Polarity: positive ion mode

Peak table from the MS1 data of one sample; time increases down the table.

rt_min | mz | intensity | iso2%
8.38 | 117.936 | 1.8e1 | -
8.38 | 242.899 | 7.5e0 | -
8.39 | 142.962 | 8.3e0 | -
8.39 | 147.977 | 3.0e0 | -
8.40 | 126.960 | 9.1e0 | -
8.40 | 129.046 | 3.0e0 | -
8.41 | 169.975 | 2.5e1 | -
8.41 | 159.968 | 1.7e1 | -
8.41 | 154.980 | 1.7e1 | -
8.41 | 175.143 | 3.0e0 | -
8.42 | 258.891 | 1.3e1 | -
8.44 | 149.954 | 9.7e0 | -
8.44 | 179.991 | 2.0e0 | -
8.46 | 154.991 | 2.0e1 | -
8.46 | 169.984 | 1.7e1 | -
8.46 | 109.021 | 6.0e0 | -
8.47 | 110.020 | 3.4e1 | -
8.47 | 241.891 | 2.7e1 | -
8.47 | 304.892 | 6.1e0 | -
8.48 | 111.521 | 1.9e1 | -
8.48 | 117.935 | 1.1e1 | -
8.48 | 236.940 | 9.1e0 | -
8.49 | 147.967 | 9.8e0 | -
8.49 | 286.898 | 4.1e0 | -
8.49 | 102.127 | 3.0e0 | -
8.50 | 100.959 | 5.1e0 | -
8.51 | 101.073 | 3.0e0 | -
8.52 | 103.962 | 4.1e0 | -
8.53 | 139.991 | 2.3e1 | -
8.53 | 102.032 | 7.1e0 | -
8.53 | 228.197 | 5.1e0 | -
8.54 | 100.510 | 2.6e1 | -
8.54 | 171.999 | 1.6e1 | -
8.54 | 114.970 | 1.0e1 | -
8.54 | 146.990 | 6.1e0 | -
8.54 | 101.506 | 4.1e0 | -
8.55 | 202.952 | 3.0e0 | -
8.57 | 303.889 | 1.4e1 | -
8.57 | 129.953 | 6.1e0 | -
8.57 | 243.901 | 5.1e0 | -
8.57 | 185.121 | 2.0e0 | -
8.57 | 182.983 | 2.3e1 | -
8.57 | 102.015 | 4.6e0 | -
8.57 | 155.972 | 4.1e0 | -
8.58 | 183.971 | 5.1e0 | -
8.60 | 169.979 | 2.5e1 | -
8.60 | 187.957 | 9.7e0 | -
8.60 | 142.959 | 5.1e0 | -
8.60 | 137.992 | 4.1e0 | -
8.61 | 201.007 | 1.1e1 | -
8.61 | 101.506 | 4.1e0 | -
8.62 | 100.507 | 1.9e1 | -
8.62 | 137.964 | 5.3e0 | -
8.63 | 111.983 | 2.5e1 | -
8.63 | 165.985 | 1.0e1 | -
8.63 | 100.010 | 7.1e0 | -
8.63 | 178.995 | 4.1e0 | -
8.63 | 204.966 | 4.1e0 | -
8.64 | 154.994 | 2.5e1 | -
8.64 | 258.893 | 1.6e1 | -
8.64 | 109.023 | 3.0e0 | -
8.65 | 140.999 | 1.5e1 | -
8.65 | 497.324 | 3.0e0 | -
8.66 | 112.520 | 1.4e1 | -
8.66 | 256.917 | 5.4e0 | -
8.67 | 117.957 | 1.3e1 | -
8.68 | 130.010 | 9.1e0 | -
8.68 | 117.935 | 8.1e0 | -
8.68 | 139.992 | 2.8e1 | -
8.71 | 184.987 | 2.3e1 | -
8.71 | 100.011 | 1.2e1 | -
8.71 | 116.975 | 3.0e0 | -
8.72 | 204.966 | 4.1e0 | -
8.72 | 102.129 | 3.0e0 | -
8.73 | 143.963 | 1.8e1 | -
8.74 | 241.888 | 2.4e1 | -
8.74 | 101.068 | 4.1e0 | -
8.74 | 508.706 | 2.0e0 | -
8.74 | 140.961 | 8.1e0 | -
8.75 | 223.988 | 6.1e0 | -
8.75 | 144.987 | 6.1e0 | -
8.76 | 102.011 | 7.1e0 | -
8.76 | 100.953 | 4.1e0 | -
8.76 | 102.125 | 3.0e0 | -
8.77 | 303.887 | 1.5e1 | -
8.77 | 117.928 | 3.2e0 | -
8.78 | 115.966 | 2.3e1 | -
8.78 | 111.985 | 2.3e1 | -
8.79 | 130.008 | 7.1e0 | -
8.79 | 142.966 | 8.2e0 | -
8.80 | 201.014 | 7.7e0 | -
8.81 | 100.008 | 7.3e0 | -
8.82 | 184.986 | 2.0e1 | -
8.82 | 112.969 | 1.1e1 | -
8.82 | 288.299 | 6.1e0 | -
8.83 | 245.882 | 6.4e0 | -
8.84 | 165.988 | 1.6e1 | -
8.84 | 155.979 | 4.1e0 | -
8.84 | 143.041 | 4.1e0 | -
8.84 | 109.523 | 2.0e0 | -
